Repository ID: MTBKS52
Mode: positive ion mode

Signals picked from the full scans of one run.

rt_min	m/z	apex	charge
3.70	147.047	3.7e1	-
3.70	616.263	2.4e1	-
3.70	263.145	2.9e1	-
3.70	115.968	1.1e1	-
3.71	128.954	3.9e1	-
3.72	145.926	1.2e1	-
3.72	432.220	8.1e0	-
3.73	100.509	9.1e0	-
3.74	420.264	2.4e1	-
3.74	744.204	1.8e1	-
3.75	114.971	8.6e0	-
3.76	245.190	3.9e1	-
3.78	743.216	4.4e1	-
3.79	924.148	1.7e1	1
3.79	339.064	1.5e1	-
3.80	1216.208	5.1e1	-
3.80	581.715	2.0e1	-
3.81	681.081	5.2e1	-
3.81	603.142	4.1e1	-
3.81	1795.368	3.1e1	-
3.81	318.208	2.7e1	-
3.81	1796.346	2.2e1	-
3.81	1218.238	1.9e1	-
3.81	156.970	1.2e1	-
3.81	678.075	7.1e0	-
3.82	128.956	3.5e1	-
3.82	339.047	1.8e1	-
3.82	102.093	9.1e0	-
3.82	319.033	8.1e0	-
3.82	117.961	7.1e0	-
3.84	986.315	3.5e1	-
3.84	339.557	1.5e1	2
3.85	263.150	1.6e1	-
3.86	186.962	2.1e1	-
3.86	473.253	1.4e1	-
3.86	547.577	1.1e1	-
3.86	603.127	4.6e1	-
3.86	207.141	3.2e1	-
3.86	1727.458	2.9e1	-
3.86	601.100	2.4e1	-
3.86	1795.348	2.0e1	-
3.86	143.959	9.1e0	-
3.87	189.127	1.8e1	-
3.87	1185.237	1.5e1	-
3.88	158.001	8.1e0	-
3.89	149.033	7.3e0	-
3.91	443.155	9.1e0	-
3.92	627.162	5.2e1	-
3.93	447.100	4.7e1	-
3.93	349.150	3.2e1	-
3.93	545.035	3.0e1	-
3.93	333.038	2.6e1	-
3.93	626.167	1.4e1	-
3.93	557.089	1.0e1	-
3.94	644.151	5.0e1	-
3.94	114.971	7.1e0	-
3.95	649.118	2.2e1	-
3.95	635.150	1.7e1	-
3.95	179.072	1.6e1	-
3.95	589.353	9.1e0	-
3.96	436.182	1.7e1	-
3.96	100.509	1.0e1	-
3.96	754.091	6.1e0	-
3.97	110.021	1.6e1	-
3.97	145.941	1.2e1	-
3.97	640.261	5.2e1	-
3.98	186.962	3.0e1	-
3.99	597.174	4.1e1	-
3.99	169.976	1.5e1	-
3.99	355.063	1.3e1	-
4.00	111.983	9.9e0	-
4.01	111.020	3.2e1	-
4.01	338.065	2.4e1	-
4.02	442.129	5.4e1	-
4.03	113.966	4.5e1	-
4.03	130.967	4.5e1	-
4.04	128.954	3.9e1	-
4.05	619.074	2.8e1	-
4.05	102.089	9.1e0	-
4.06	569.162	1.9e1	-
4.07	1297.225	1.6e1	-
4.08	436.020	5.1e1	-
4.08	782.453	9.1e0	-
4.08	339.519	5.0e1	-
4.09	197.117	1.0e1	-
4.10	610.269	5.1e1	-
4.11	951.142	4.5e1	-
4.11	842.102	2.9e1	-
4.11	640.276	1.9e1	-
4.12	950.131	3.8e1	-
4.12	840.088	3.8e1	-
4.12	329.065	1.5e1	-
4.12	757.214	1.2e1	-
4.13	112.016	1.2e1	-
4.13	169.981	8.1e0	-
4.14	691.660	2.2e1	-
4.15	619.079	4.7e1	-
4.15	957.150	2.9e1	-
4.16	1747.364	5.0e1	-
4.16	1185.227	3.6e1	1
4.16	659.099	1.9e1	-
4.16	589.129	1.2e1	-
4.16	583.125	1.2e1	-
4.17	591.614	3.8e1	-
4.17	568.763	2.4e1	-
4.18	319.116	3.5e1	-
4.18	310.042	1.5e1	-
4.18	331.062	1.4e1	-
4.19	636.081	1.1e1	-
4.19	130.971	3.4e1	-
4.20	113.967	3.8e1	-
4.20	159.106	3.0e1	-
4.22	158.006	1.2e1	-
4.22	115.965	1.0e1	-
4.23	130.968	4.6e1	-
4.23	111.983	1.5e1	-
4.23	369.125	9.1e0	-
4.23	100.508	6.1e0	-
4.24	110.019	1.8e1	-
4.24	112.017	1.2e1	-
4.25	332.119	3.8e1	-
4.25	129.131	1.2e1	-
4.27	595.418	3.7e1	-
4.27	918.367	2.9e1	-
4.28	1211.308	4.2e1	-
4.29	529.047	3.1e1	-
4.29	599.890	2.6e1	-
4.29	652.099	1.9e1	-
4.30	1227.286	2.1e1	-
4.30	647.103	1.6e1	-
4.30	646.098	1.4e1	-
4.30	624.289	9.1e0	-
4.30	657.097	7.1e0	-
4.30	487.032	1.1e1	-
4.30	486.042	6.9e0	-
4.31	738.088	2.1e1	-
4.32	666.209	3.0e1	-
4.32	401.149	8.7e0	-
4.33	482.226	5.0e1	-
4.33	577.161	3.7e1	-
4.33	182.988	1.2e1	-
4.35	113.962	3.6e1	-
4.35	111.022	3.0e1	-
4.35	111.985	1.7e1	-
4.35	115.963	8.1e0	-
4.35	114.972	7.1e0	-
4.36	593.145	3.2e1	-
4.36	608.972	1.4e1	-
4.36	110.020	9.1e0	-
4.36	102.088	7.1e0	-
4.36	186.960	3.8e1	-
4.37	406.067	4.3e1	-
4.37	449.113	3.1e1	-
4.37	779.191	2.8e1	-
4.38	105.034	5.1e1	-
4.38	665.078	2.7e1	-
4.38	762.377	1.9e1	-
4.39	202.095	5.3e1	-
4.39	577.154	1.7e1	-
4.41	842.121	1.8e1	-
4.42	1250.365	4.5e1	-
4.42	1305.269	4.1e1	-
4.42	1307.275	2.0e1	-
4.42	1928.431	1.4e1	-
4.42	843.151	1.2e1	-
4.43	680.092	4.7e1	-
4.43	819.204	4.4e1	-
4.43	1464.296	3.6e1	1
4.43	785.192	2.6e1	-
4.43	1466.316	2.3e1	-
4.43	559.049	1.9e1	-
4.43	803.202	1.2e1	-
4.43	991.181	1.0e1	-
4.44	683.120	2.9e1	-
4.44	840.126	2.4e1	-
4.44	652.141	1.8e1	-
4.44	676.094	1.1e1	-
4.45	202.089	2.6e1	-
4.45	340.055	2.4e1	-
4.46	141.963	3.9e1	-
4.47	804.438	3.7e1	-
4.47	141.960	4.9e1	-
4.47	209.085	2.0e1	-
4.47	155.033	1.2e1	-
4.48	736.753	4.2e1	3
4.48	130.971	3.8e1	-
4.48	565.165	3.3e1	-
4.48	918.381	2.9e1	-
4.48	249.108	2.5e1	-
4.50	155.003	1.4e1	-
4.50	211.121	8.6e0	-
4.51	374.230	4.6e1	-
4.51	567.189	1.4e1	-
4.51	783.227	1.0e1	-
4.51	102.097	6.1e0	-
4.52	594.256	2.4e1	-
4.52	515.237	1.6e1	-
4.52	597.192	4.6e1	-
4.52	580.175	3.4e1	-
4.52	110.018	1.4e1	-
4.52	111.984	1.1e1	-
4.53	158.001	1.3e1	-
4.54	211.121	8.6e0	-
4.55	566.152	6.1e0	-
4.57	496.226	4.3e1	-
4.57	497.223	1.7e1	-
4.57	810.148	9.1e0	-
4.58	130.968	5.4e1	-
4.58	110.021	1.2e1	-
4.58	756.322	3.9e1	-
4.58	128.955	3.8e1	-
4.58	159.967	1.7e1	-
4.58	112.962	9.1e0	-
4.58	772.704	8.1e0	-
4.59	113.966	4.9e1	-
4.59	536.229	4.2e1	-
4.60	316.226	3.1e1	-
4.60	236.944	9.1e0	-
4.61	115.965	1.3e1	-
4.61	607.188	8.1e0	-
4.61	139.989	7.4e0	-
4.62	110.017	1.2e1	-
4.63	356.231	4.2e1	-
4.63	107.075	1.8e1	-
4.63	163.136	4.9e1	-
4.63	233.084	4.6e1	-
4.65	137.063	3.6e1	-
4.65	193.088	3.3e1	-
4.65	114.970	1.0e1	-
4.66	141.958	3.9e1	-
4.67	596.163	4.9e1	-
4.68	148.053	3.4e1	-
4.68	169.976	1.3e1	-
4.69	540.241	2.9e1	-
4.69	235.172	9.1e0	-
4.70	111.990	1.4e1	-
4.70	139.980	7.7e0	-
4.71	756.335	3.4e1	-
4.73	374.153	1.7e1	-
4.74	448.103	1.6e1	-
4.75	907.263	2.8e1	-
4.76	344.256	3.4e1	-
4.76	480.129	2.8e1	-
4.76	169.979	1.4e1	-
4.76	143.966	1.4e1	-
4.77	112.017	2.1e1	-
4.78	565.165	1.5e1	-
4.79	128.954	4.4e1	-
4.80	624.274	4.4e1	-
4.80	764.708	9.1e0	-
4.80	463.134	3.9e1	-
4.80	186.959	3.6e1	-
4.80	100.511	9.1e0	-
4.81	130.012	1.1e1	-
4.83	165.054	2.6e1	-
4.84	855.145	5.3e1	-
4.84	854.147	3.5e1	-
4.84	857.160	1.9e1	-
4.84	839.153	1.7e1	-
4.85	1573.449	2.9e1	-
4.85	763.194	2.3e1	-
4.85	1627.346	2.0e1	-
4.85	127.042	1.3e1	-
4.85	812.679	2.7e1	2
4.85	741.842	2.7e1	-
4.85	840.141	1.5e1	-
4.85	884.138	9.1e0	-
4.85	790.171	8.1e0	-
4.86	1565.342	5.4e1	1
4.87	624.285	5.4e1	-
4.87	783.178	4.6e1	-
4.87	809.152	2.9e1	-
4.87	444.112	8.1e0	-
4.87	414.582	8.1e0	-
4.88	774.623	4.6e1	-
4.88	648.083	4.1e1	-
4.88	772.677	3.9e1	-
4.88	785.194	2.7e1	-
4.88	1597.335	2.2e1	-
4.88	829.142	2.2e1	-
4.89	797.668	4.6e1	2
4.89	413.069	3.5e1	2
4.89	729.686	9.5e0	-
4.89	810.634	7.1e0	-
4.90	793.204	4.2e1	-
4.90	946.293	2.3e1	-
4.91	414.065	1.8e1	-
4.91	658.211	1.1e1	-
4.91	186.959	3.2e1	-
4.91	626.303	1.5e1	-
4.91	182.988	1.4e1	-
4.91	130.011	7.1e0	-
4.92	740.168	8.1e0	-
4.94	389.153	3.9e1	-
4.94	433.091	1.9e1	-
4.95	568.176	3.4e1	-
4.95	707.238	3.0e1	-
4.95	112.965	1.5e1	-
4.95	143.956	6.7e0	-
4.96	579.178	4.6e1	-
4.96	578.155	2.5e1	-
4.96	580.174	1.8e1	-
4.96	231.057	1.7e1	-
4.96	582.159	1.6e1	-
4.96	171.993	1.1e1	-
4.97	401.161	1.3e1	-
4.98	348.090	5.0e1	-
4.98	112.020	2.0e1	-
4.98	325.107	1.2e1	-
4.98	115.965	1.2e1	-
4.99	700.187	3.7e1	-
5.00	803.233	1.9e1	-
5.00	169.975	1.4e1	-
5.01	596.172	4.1e1	-
5.01	102.091	1.1e1	-
5.01	111.989	2.1e1	-
5.02	209.158	4.8e1	-
5.02	189.096	4.1e1	-
5.03	596.284	3.8e1	-
5.03	734.131	2.1e1	-
5.03	773.205	1.8e1	-
5.03	145.931	1.1e1	-
5.03	735.163	9.9e0	-
5.04	110.021	1.5e1	-
5.05	331.088	4.6e1	-
5.05	701.171	2.7e1	-
5.05	169.980	1.6e1	-
5.05	171.994	1.2e1	-
5.07	186.954	4.2e1	-
5.07	775.225	1.8e1	-
5.11	115.966	1.7e1	-
5.12	553.254	1.9e1	-
5.12	130.007	7.1e0	-
5.13	141.961	5.2e1	-
5.13	133.104	3.7e1	-
5.13	788.213	3.0e1	-
5.13	371.207	2.0e1	-
5.13	111.984	1.3e1	-
5.14	393.201	4.1e1	-
5.14	102.095	9.1e0	-
5.14	833.210	9.1e0	-
5.15	112.018	2.8e1	-
5.16	799.178	4.4e1	-
5.16	775.209	1.6e1	-
5.17	588.327	4.3e1	-
5.17	459.135	1.4e1	-
5.17	537.254	1.1e1	-
5.18	774.220	3.3e1	-
5.18	655.200	3.2e1	1
5.19	503.196	3.4e1	-
5.19	110.018	1.7e1	-
5.20	100.507	1.2e1	-
5.20	659.186	1.0e1	-
5.22	191.146	4.6e1	-
5.23	550.244	4.8e1	-
5.23	171.997	1.0e1	-
5.23	102.027	7.1e0	-
5.23	186.960	3.4e1	-
5.23	112.957	8.1e0	-
5.24	741.205	3.7e1	-
5.24	867.293	1.1e1	-
5.25	220.172	1.9e1	-
5.25	787.197	1.0e1	-
5.26	875.208	1.1e1	-
5.27	593.049	2.5e1	-
5.27	401.175	2.2e1	-
5.29	493.831	2.1e1	-
5.29	526.137	1.2e1	-
5.29	145.934	1.1e1	-
5.29	757.195	3.8e1	1
5.29	1242.398	1.9e1	-
5.30	523.262	2.7e1	-
5.30	114.973	1.2e1	-
5.31	999.266	4.1e1	-
5.31	590.086	2.9e1	-
5.32	112.956	1.0e1	-
5.32	339.092	7.1e0	-
5.33	508.116	4.6e1	-
5.33	584.388	4.1e1	-
5.34	776.218	2.1e1	-
5.34	742.229	9.1e0	-
5.34	409.175	3.2e1	-
5.34	425.133	2.0e1	-
5.34	127.039	7.1e0	-
5.35	192.145	1.6e1	-
5.35	143.962	1.2e1	-
5.36	477.114	2.9e1	-
5.36	655.205	1.7e1	-
5.36	550.243	1.0e1	-
5.36	102.094	8.1e0	-
5.37	948.471	1.1e1	-
5.37	156.972	1.0e1	-
5.37	719.267	8.1e0	-
5.38	835.280	5.2e1	1
5.38	223.136	2.7e1	-
5.40	186.959	3.8e1	-
5.40	347.079	2.1e1	-
5.41	479.118	1.7e1	-
5.41	115.969	1.3e1	-
5.41	171.996	1.2e1	-
